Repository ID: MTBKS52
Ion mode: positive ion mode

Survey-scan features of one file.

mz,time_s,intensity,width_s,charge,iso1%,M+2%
146.057,192,2.9e1,3,-,-,-
209.090,192,2.4e1,4,-,-,-
111.979,192,1.2e1,4,-,-,-
192.064,193,2.2e1,3,-,-,-
307.165,194,6.2e1,4,1,18,-
249.071,194,2.1e1,3,-,-,-
165.060,194,9.1e0,4,-,-,-
100.505,194,9.1e0,5,-,-,-
562.237,196,6.4e1,3,-,-,-
157.999,198,1.7e1,5,-,-,-
114.975,198,1.0e1,6,-,-,-
420.126,199,2.3e1,5,-,-,-
110.018,199,1.2e1,5,-,-,-
112.957,200,1.2e1,4,-,-,-
182.975,200,9.1e0,5,-,-,-
757.211,201,6.5e1,4,-,-,-
156.964,201,9.1e0,4,-,-,-
263.139,202,1.8e1,3,-,-,-
916.193,202,1.6e1,4,-,-,-
916.216,203,2.1e1,3,-,-,-
115.962,203,1.3e1,7,-,-,-
114.969,203,1.2e1,3,-,-,-
117.955,203,1.0e1,5,-,-,-
128.951,203,4.5e1,44,-,-,-
141.957,203,3.7e1,24,-,-,-
191.058,203,1.0e1,2,-,-,-
139.023,204,1.0e1,6,-,-,-
683.133,204,1.2e1,3,-,-,-
100.503,204,8.1e0,4,-,-,-
551.918,205,1.4e1,2,-,-,-
186.957,206,4.8e1,8,-,-,-
117.936,206,1.0e1,6,-,-,-
141.961,208,3.2e1,4,-,-,-
581.136,208,8.9e0,10,-,-,-
145.933,209,1.7e1,9,-,-,-
265.149,209,9.1e0,3,-,-,-
279.142,210,3.4e1,5,-,-,-
111.981,210,1.4e1,11,-,-,-
110.014,210,1.2e1,19,-,-,-
114.970,210,1.1e1,5,-,-,-
130.965,211,5.4e1,51,-,-,-
186.955,211,2.6e1,9,-,-,-
117.932,211,8.1e0,4,-,-,-
112.019,211,1.0e1,6,-,-,-
433.225,213,9.1e0,5,-,-,-
130.963,213,4.6e1,7,-,-,-
100.507,213,1.4e1,2,-,-,-
163.096,214,1.3e1,3,-,-,-
114.968,215,1.4e1,8,-,-,-
169.986,215,1.1e1,3,-,-,-
117.936,216,8.0e0,3,-,-,-
607.594,217,3.1e1,3,-,-,-
595.132,217,1.5e1,3,-,-,-
318.029,217,1.4e1,3,-,-,-
693.069,218,3.0e1,2,-,-,-
130.154,218,2.9e1,3,-,-,-
757.159,218,2.0e1,5,-,-,-
611.143,218,1.2e1,4,-,-,-
154.988,220,8.9e0,4,-,-,-
112.974,220,9.8e0,4,-,-,-
141.960,222,3.3e1,10,-,-,-
147.042,222,1.5e1,3,-,-,-
436.169,223,1.7e1,6,-,-,-
621.218,223,1.6e1,3,-,-,-
401.157,223,5.4e1,5,-,-,-
186.954,223,3.5e1,4,-,-,-
111.018,224,3.3e1,12,-,-,-
832.189,225,1.5e1,3,-,-,-
112.015,227,1.2e1,10,-,-,-
667.106,227,1.0e1,4,-,-,-
743.206,228,1.9e1,4,-,-,-
757.177,228,2.6e1,7,-,-,-
1215.176,229,4.5e1,2,-,-,-
406.162,229,3.0e1,4,-,-,-
681.075,229,3.2e1,5,-,-,-
338.554,229,2.8e1,3,-,-,-
597.162,229,2.4e1,5,-,-,-
115.968,229,1.4e1,5,-,-,-
177.053,230,2.0e1,3,-,-,-
141.956,230,3.6e1,6,-,-,-
728.193,230,1.9e1,3,-,-,-
339.538,231,1.3e1,4,-,-,-
608.106,232,5.4e1,3,1,33,-
608.601,232,3.4e1,2,2,52,-
1184.280,232,1.2e1,3,-,-,-
634.053,232,5.7e1,4,-,-,-
635.061,232,4.9e1,4,-,-,-
604.120,233,3.1e1,5,-,-,-
1199.210,233,2.1e1,3,-,-,-
600.096,233,2.5e1,3,-,-,-
169.975,233,8.1e0,4,-,-,-
587.127,234,4.8e1,3,-,-,-
145.929,234,1.3e1,7,-,-,-
114.970,234,1.0e1,7,-,-,-
631.127,235,8.1e0,6,-,-,-
612.446,236,6.7e1,4,-,-,-
1277.222,236,5.1e1,3,-,-,-
1884.360,236,3.7e1,3,-,-,-
1272.213,236,1.5e1,4,-,-,-
627.147,236,6.2e1,4,-,-,-
667.087,236,5.4e1,4,-,-,-
649.119,236,3.4e1,3,-,-,-
334.033,236,1.2e1,6,-,-,-
707.061,236,8.1e0,5,-,-,-
545.020,237,3.2e1,6,-,-,-
696.026,237,9.5e0,5,-,-,-
333.038,237,3.2e1,5,-,-,-
447.087,237,2.9e1,4,-,-,-
758.191,238,2.0e1,6,-,-,-
115.961,238,1.0e1,11,-,-,-
110.015,238,9.1e0,4,-,-,-
186.958,239,3.2e1,5,-,-,-
114.970,240,1.4e1,6,-,-,-
169.971,241,1.2e1,3,-,-,-
337.049,241,6.4e1,3,1,22,-
130.965,241,5.6e1,18,-,-,-
128.952,241,3.9e1,2,-,-,-
141.957,241,3.2e1,12,-,-,-
111.981,241,1.5e1,2,-,-,-
209.151,242,3.1e1,4,-,-,-
100.508,242,9.8e0,3,-,-,-
186.955,242,2.8e1,10,-,-,-
112.012,242,1.1e1,3,-,-,-
653.303,243,4.4e1,3,2,49,-
272.106,243,2.5e1,3,-,-,-
115.966,243,1.5e1,8,-,-,-
403.242,243,1.1e1,5,-,-,-
652.791,244,5.1e1,4,1,42,-
112.954,244,1.1e1,6,-,-,-
154.991,244,1.1e1,6,-,-,-
587.131,244,5.9e1,3,-,-,-
110.014,244,1.2e1,3,-,-,-
733.042,245,3.2e1,3,-,-,-
432.993,245,1.1e1,4,-,-,-
481.094,247,3.0e1,3,-,-,-
841.076,247,2.7e1,3,-,-,-
503.029,247,2.0e1,4,-,-,-
1178.114,247,1.4e1,3,-,-,-
612.161,249,2.4e1,5,-,-,-
618.066,250,6.5e1,4,-,-,-
330.544,250,3.1e1,4,-,-,-
1183.209,250,4.6e1,3,-,-,-
664.070,250,4.3e1,4,-,-,-
593.114,250,2.7e1,3,-,-,-
569.222,250,2.3e1,4,-,-,-
618.056,251,5.4e1,4,-,-,-
303.142,251,5.3e1,2,-,-,-
589.124,251,1.8e1,3,-,-,-
334.064,251,1.2e1,4,-,-,-
232.191,251,2.1e1,4,-,-,-
112.958,252,1.3e1,3,-,-,-
112.016,253,1.0e1,4,-,-,-
597.159,253,5.5e1,3,-,-,-
141.960,253,3.6e1,10,-,-,-
115.965,253,1.3e1,5,-,-,-
157.999,254,1.7e1,4,-,-,-
128.949,254,4.8e1,15,-,-,-
186.957,254,3.1e1,12,-,-,-
110.017,254,1.1e1,7,-,-,-
111.017,255,3.6e1,20,-,-,-
111.980,256,1.4e1,5,-,-,-
100.508,256,9.8e0,6,-,-,-
130.967,256,5.2e1,3,-,-,-
450.098,257,1.8e1,4,-,-,-
651.080,257,5.8e1,4,1,33,-
1784.450,257,4.4e1,3,-,-,-
1785.487,257,2.4e1,3,-,-,-
1836.362,258,4.1e1,3,-,-,-
619.132,258,3.7e1,5,-,-,-
1189.289,258,3.1e1,3,-,-,-
1214.285,258,1.5e1,3,-,-,-
633.112,258,4.9e1,3,-,-,-
566.171,258,1.5e1,3,-,-,-
614.158,258,1.2e1,4,-,-,-
647.094,259,1.6e1,5,-,-,-
143.955,259,8.8e0,9,-,-,-
611.154,260,3.6e1,3,-,-,-
528.046,260,1.1e1,4,-,-,-
111.983,260,2.1e1,16,-,-,-
112.962,261,1.4e1,4,-,-,-
112.013,261,1.4e1,4,-,-,-
482.221,262,2.6e1,4,-,-,-
117.935,262,1.0e1,5,-,-,-
112.017,262,1.4e1,2,-,-,-
536.217,263,4.7e1,3,-,-,-
780.166,263,3.8e1,4,-,-,-
593.130,263,1.5e1,4,-,-,-
518.212,264,4.3e1,5,-,-,-
812.112,264,3.7e1,3,-,-,-
427.026,264,1.9e1,3,-,-,-
781.158,264,1.3e1,3,-,-,-
105.034,264,3.8e1,4,-,-,-
406.056,264,3.3e1,3,-,-,-
649.140,265,3.7e1,3,-,-,-
651.616,265,2.7e1,4,-,-,-
721.071,265,8.1e0,3,-,-,-
801.167,266,3.9e1,3,1,46,-
820.207,266,2.5e1,3,-,-,-
1273.308,266,2.4e1,2,-,-,-
636.616,266,1.2e1,3,-,-,-
